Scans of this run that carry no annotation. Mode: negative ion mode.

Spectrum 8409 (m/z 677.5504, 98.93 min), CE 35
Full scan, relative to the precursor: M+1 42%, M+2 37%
[397.0715,65],[479.6988,43],[533.4258,45],[565.5547,60],[579.6021,86],[589.5300,78],[591.6490,56],[597.4354,44],[605.1939,43],[609.2488,67],[611.0441,48],[613.0451,47],[615.7031,293],[617.7893,104],[619.6849,82],[631.3152,166],[632.9289,114],[633.7470,552],[659.0916,337],[659.6944,1000],[660.6725,149],[668.3038,96]

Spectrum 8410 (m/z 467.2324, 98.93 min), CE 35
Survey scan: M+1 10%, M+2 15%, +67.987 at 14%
[405.4527,66],[421.3517,23],[423.5196,59],[449.3089,1000],[450.3127,214],[451.2792,45]

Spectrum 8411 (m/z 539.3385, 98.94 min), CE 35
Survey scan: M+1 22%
[237.1948,61],[249.3091,49],[293.3163,1000],[451.5092,29],[465.5469,33],[471.3172,39],[476.0388,21],[476.8459,80],[477.5854,68],[479.5059,86],[481.3874,59],[493.4588,39],[494.3062,23],[495.4036,104],[503.7803,26],[520.8200,307],[521.5162,281],[523.2656,22]

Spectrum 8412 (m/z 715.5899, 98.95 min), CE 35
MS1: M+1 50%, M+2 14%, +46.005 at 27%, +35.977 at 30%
[461.3963,188],[462.2980,227],[698.6219,59],[699.5937,228],[700.6855,1000]

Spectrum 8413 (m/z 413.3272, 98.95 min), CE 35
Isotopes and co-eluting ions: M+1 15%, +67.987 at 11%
[323.1278,23],[335.3987,39],[339.3806,31],[349.4323,27],[351.3225,56],[353.4233,224],[355.2570,37],[363.3409,22],[367.3390,101],[369.2546,93],[371.4167,48],[377.3112,34],[379.3201,641],[393.1902,38],[395.2777,1000]

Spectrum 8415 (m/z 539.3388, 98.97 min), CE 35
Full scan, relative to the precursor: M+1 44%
[221.1799,53],[237.2206,27],[249.1817,31],[293.1957,1000],[411.2238,22],[459.2050,20],[477.4412,82],[478.8958,37],[480.5522,22],[481.5432,68],[482.3756,41],[492.7341,23],[493.4346,27],[494.4593,59],[495.5959,83],[503.4424,22],[505.5964,33],[509.5209,31],[520.6835,184],[521.5130,354]

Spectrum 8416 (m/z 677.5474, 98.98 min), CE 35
[211.0394,143],[290.8034,85],[461.3598,98],[473.2598,74],[503.3986,104],[561.5624,80],[573.8381,76],[593.3463,77],[607.4870,103],[614.9500,207],[615.7341,563],[616.6898,80],[617.6564,156],[619.4421,293],[631.0911,213],[631.8073,448],[633.6031,757],[641.5870,612],[657.6872,130],[658.8620,245],[659.6063,1000],[660.7103,140]

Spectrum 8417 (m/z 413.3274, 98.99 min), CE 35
[145.0336,25],[255.3097,25],[297.1392,42],[299.2970,23],[329.1881,30],[345.2213,27],[349.3340,42],[350.4240,35],[351.3685,104],[353.3568,108],[367.0445,87],[367.6746,21],[369.1168,62],[371.3198,39],[375.4557,21],[377.4586,69],[379.4394,820],[393.2392,51],[395.3760,1000]

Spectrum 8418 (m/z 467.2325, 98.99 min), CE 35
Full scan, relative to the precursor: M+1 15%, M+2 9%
[407.3023,20],[422.7527,24],[449.2773,1000],[450.3256,241],[451.3565,39]

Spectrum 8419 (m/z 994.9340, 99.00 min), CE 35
[393.9818,30],[447.4047,37],[555.2097,30],[563.6688,57],[597.3180,127],[654.3107,96],[706.4337,77],[758.3093,50],[784.7570,116],[810.1871,48],[837.7365,37],[875.0713,41],[908.8962,35],[930.9501,1000],[937.8918,78],[948.4081,59],[950.0112,60],[950.9972,60],[956.1750,46],[974.9800,187],[976.6813,169],[977.6819,61]

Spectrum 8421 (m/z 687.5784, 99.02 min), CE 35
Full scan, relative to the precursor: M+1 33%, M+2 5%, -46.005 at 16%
[374.1781,24],[628.5562,33],[642.5760,1000],[643.5214,34],[644.4941,29],[652.0051,26],[670.2663,49],[671.3157,30],[672.2765,37]

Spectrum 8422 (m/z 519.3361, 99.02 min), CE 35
[265.0191,141],[266.1281,32],[389.1540,32],[459.5018,24],[473.0785,29],[475.3478,384],[476.3327,179],[485.5499,25],[498.9617,20],[501.4303,1000],[502.5396,428],[503.4095,362],[504.3787,203]

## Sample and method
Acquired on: LTQ-FT (Thermo Fisher Scientific)
Sample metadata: blank or medium control
Dataset: LC-MS analysis of parsley
Repository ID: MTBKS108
